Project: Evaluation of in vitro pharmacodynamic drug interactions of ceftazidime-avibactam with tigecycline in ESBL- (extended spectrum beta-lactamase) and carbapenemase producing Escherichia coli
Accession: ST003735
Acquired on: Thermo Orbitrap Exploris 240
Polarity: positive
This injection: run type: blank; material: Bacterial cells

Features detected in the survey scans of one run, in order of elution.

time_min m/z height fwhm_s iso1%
7.85 195.1225 6.8e4 19 -
7.85 240.1704 3.5e4 32 -
7.87 214.1184 4.4e4 24 -
7.87 394.3522 3.8e4 11 -
7.87 151.0575 3.3e4 11 -
7.87 534.7339 3.3e4 13 -
7.88 106.0497 3.7e5 8 -
7.88 212.1391 5.3e4 26 -
7.88 197.1647 4.6e4 47 -
7.88 241.1181 3.8e4 26 -
7.88 300.8435 3.8e4 12 -
7.88 236.1279 3.7e4 29 -
7.90 72.0806 1.8e6 8 -
7.90 74.0963 6.7e5 27 -
7.90 166.1135 2.6e5 15 -
7.90 121.0646 9.3e4 33 -
7.90 708.5104 5.8e4 22 -
7.90 221.1031 4.5e4 38 -
7.90 186.1235 3.4e4 7 -
7.90 256.1732 3.3e4 5 -
7.90 207.0874 3.2e4 7 -
7.91 76.0755 7.6e4 38 -
7.91 195.1224 7.1e4 4 -
7.91 429.1871 7.0e4 22 -
7.91 259.2014 5.3e4 34 -
7.91 132.0981 4.7e4 8 -
7.91 727.0138 3.9e4 20 -
7.91 209.1031 3.5e4 51 -
7.91 298.1756 3.4e4 9 -
7.91 134.1060 3.3e4 18 -
7.91 294.1810 3.3e4 10 -
7.93 116.0683 2.8e5 9 -
7.93 196.0602 9.5e4 22 -
7.93 152.0704 4.3e4 20 -
7.93 139.1228 3.7e4 39 -
7.93 102.0912 3.3e4 17 -
7.94 132.0653 1.4e6 7 -
7.94 239.1488 6.6e4 32 -
7.94 582.5923 4.4e4 23 -
7.94 180.1130 4.2e4 31 -
7.96 84.0806 3.0e5 11 -
7.96 184.1079 7.3e4 45 -
7.96 116.0880 5.4e4 26 -
7.96 161.0919 4.7e4 43 -
7.96 122.0998 3.4e4 17 -
7.98 195.1225 5.4e4 4 -
7.98 160.0967 4.9e4 25 -
7.98 132.1047 4.2e4 6 -
7.98 160.1079 3.4e4 15 -
7.98 117.0764 3.3e4 4 -
7.98 709.5136 3.3e4 9 -
7.98 200.1643 3.3e4 12 -
7.99 162.0759 3.9e4 31 -
7.99 218.1498 3.8e4 12 -
8.01 262.8876 1.0e5 17 -
8.01 610.6236 4.1e4 21 -
8.01 106.0684 3.8e4 10 -
8.01 300.1915 3.7e4 7 -
8.02 145.1698 1.2e5 29 -
8.02 195.1227 5.8e4 9 -
8.02 118.1224 4.0e4 33 -
8.02 170.0645 3.8e4 27 -
8.02 68.0493 3.8e4 13 -
8.02 382.8368 3.7e4 16 -
8.02 397.2548 3.7e4 8 -
8.02 145.1051 3.5e4 9 -
8.04 100.1119 1.4e5 32 -
8.04 613.0728 1.3e5 6 -
8.05 132.0653 1.3e6 6 -
8.05 122.0847 6.4e4 14 -
8.05 69.0446 5.7e4 99 -
8.05 134.0711 5.5e4 19 -
8.05 526.4309 4.0e4 33 -
8.05 255.1531 3.6e4 19 -
8.05 182.1173 3.4e4 12 -
8.08 120.0653 1.8e6 9 -
8.08 83.0602 1.6e5 39 -
8.08 184.9854 6.1e4 30 -
8.08 229.1737 3.4e4 15 -
8.10 72.0806 1.8e6 7 -
8.10 452.3214 3.1e5 31 -
8.10 97.0759 7.6e4 36 -
8.10 482.4047 5.1e4 32 -
8.11 168.0687 1.1e6 24 7
8.11 74.0963 8.2e5 11 -
8.11 192.0865 5.3e5 19 8
8.11 240.0501 3.9e5 23 -
8.11 146.0810 2.4e5 22 -
8.11 198.0759 1.3e5 22 -
8.11 242.0658 1.2e5 8 -
8.11 228.1956 1.1e5 5 -
8.11 663.4523 8.3e4 12 -
8.11 226.1799 6.8e4 9 -
8.11 273.1384 5.4e4 26 -
8.11 174.0871 4.1e4 7 -
8.13 373.1748 3.4e5 22 -
8.13 98.0599 1.8e5 29 -
8.13 291.0972 1.1e5 18 -
8.13 607.0646 6.9e4 23 -
8.13 219.0762 5.0e4 15 -
8.14 509.0978 1.7e5 25 21
8.14 289.0409 9.2e4 7 -
8.14 133.0276 8.7e4 7 -
8.14 707.0741 5.5e4 5 -
8.16 338.0499 5.3e5 8 -
8.16 713.0657 4.8e5 8 10
8.16 340.0470 4.4e5 8 -
8.16 285.0467 4.2e5 8 -
8.16 711.0685 3.8e5 8 15
8.16 287.0437 2.8e5 8 -
8.16 283.0496 2.8e5 8 -
8.16 179.0404 2.5e5 8 -
8.16 336.0528 2.5e5 8 -
8.16 709.0716 2.1e5 7 -
8.16 446.0534 2.1e5 8 -
8.16 717.0597 2.0e5 8 -
8.16 393.0501 1.6e5 7 -
8.16 444.0562 1.6e5 7 -
8.16 292.0660 1.5e5 7 -
8.16 391.0531 1.3e5 8 -
8.16 719.0569 9.1e4 7 -
8.16 395.0472 8.4e4 7 -
8.16 552.0594 7.3e4 6 -
8.16 181.0375 7.2e4 7 -
8.16 71.0369 7.0e4 7 -
8.16 499.0567 7.0e4 7 -
8.16 389.0561 6.8e4 6 -
8.16 88.0634 5.8e4 6 -
8.16 497.0596 5.7e4 6 -
8.16 442.0591 5.3e4 7 -
8.16 551.0608 5.0e4 6 -
8.16 450.0475 4.8e4 6 -
8.16 237.0868 4.8e4 18 -
8.16 167.0812 3.6e4 16 -
8.18 448.0503 1.1e5 7 -
8.18 344.0410 5.9e4 5 -
8.18 147.0762 5.3e4 41 -
8.18 363.0153 4.8e4 6 -
8.18 241.1180 3.6e4 6 -
8.18 411.1308 3.4e4 7 -
8.19 177.0433 2.6e5 8 -
8.19 342.0440 1.8e5 7 -
8.19 381.8734 1.4e5 4 -
8.19 271.1651 1.0e5 13 -
8.19 248.0214 8.2e4 6 -
8.19 554.0563 6.7e4 6 -
8.19 266.1577 3.9e4 8 -
8.21 138.1073 2.5e5 10 -
8.21 471.1421 1.3e5 9 -
8.21 292.1733 6.2e4 10 -
8.21 223.1076 6.1e4 44 -
8.21 258.1810 5.7e4 21 -
8.21 301.1754 5.5e4 7 -
8.21 232.0435 5.0e4 6 -
8.21 230.0464 4.2e4 6 -
8.21 122.0838 4.1e4 6 -
8.21 195.1490 3.7e4 18 -
8.21 226.0820 3.6e4 9 -
8.22 72.0806 1.4e6 20 -
8.22 291.1336 3.9e5 11 24
8.22 493.1239 2.5e5 22 14
8.22 591.0910 1.9e5 22 -
8.22 129.5941 1.7e5 10 -
8.22 275.1385 1.6e5 12 -
8.22 245.1282 1.2e5 12 -
8.22 289.1542 1.2e5 11 -
8.22 295.1649 1.1e5 12 -
8.22 306.0815 9.5e4 10 -
8.22 629.0467 9.2e4 26 -
8.22 285.1442 8.5e4 9 -
8.22 342.1478 7.0e4 8 -
8.22 240.1421 6.0e4 18 -
8.22 271.1285 5.9e4 6 -
8.22 372.2489 5.1e4 7 -
8.22 282.1445 4.8e4 47 -
8.22 256.1733 4.7e4 7 -
8.22 243.0795 3.4e4 6 -
8.24 130.0497 1.2e6 7 6
8.24 148.0603 4.9e5 10 -
8.24 84.0806 2.9e5 15 -
8.24 259.1650 2.5e5 10 14
8.24 98.0599 2.4e5 8 -
8.24 327.1911 2.2e5 12 21
8.24 326.2070 1.6e5 15 -
8.24 342.2020 1.3e5 11 -
8.24 182.0922 1.3e5 43 -
8.24 245.1494 1.2e5 11 -
8.24 273.1806 1.2e5 13 -
8.24 354.2383 1.2e5 13 -
8.24 227.1025 1.1e5 11 -
8.24 205.1181 9.6e4 44 -
8.24 307.1648 9.6e4 9 -
8.24 247.1111 9.0e4 35 -
8.24 370.2332 8.8e4 13 -
8.24 213.0868 8.4e4 11 -
8.24 231.1337 8.2e4 11 -
8.24 214.1265 7.8e4 15 -
8.24 180.0766 7.4e4 29 -
8.24 245.1130 7.2e4 5 -
8.24 310.1757 7.1e4 11 -
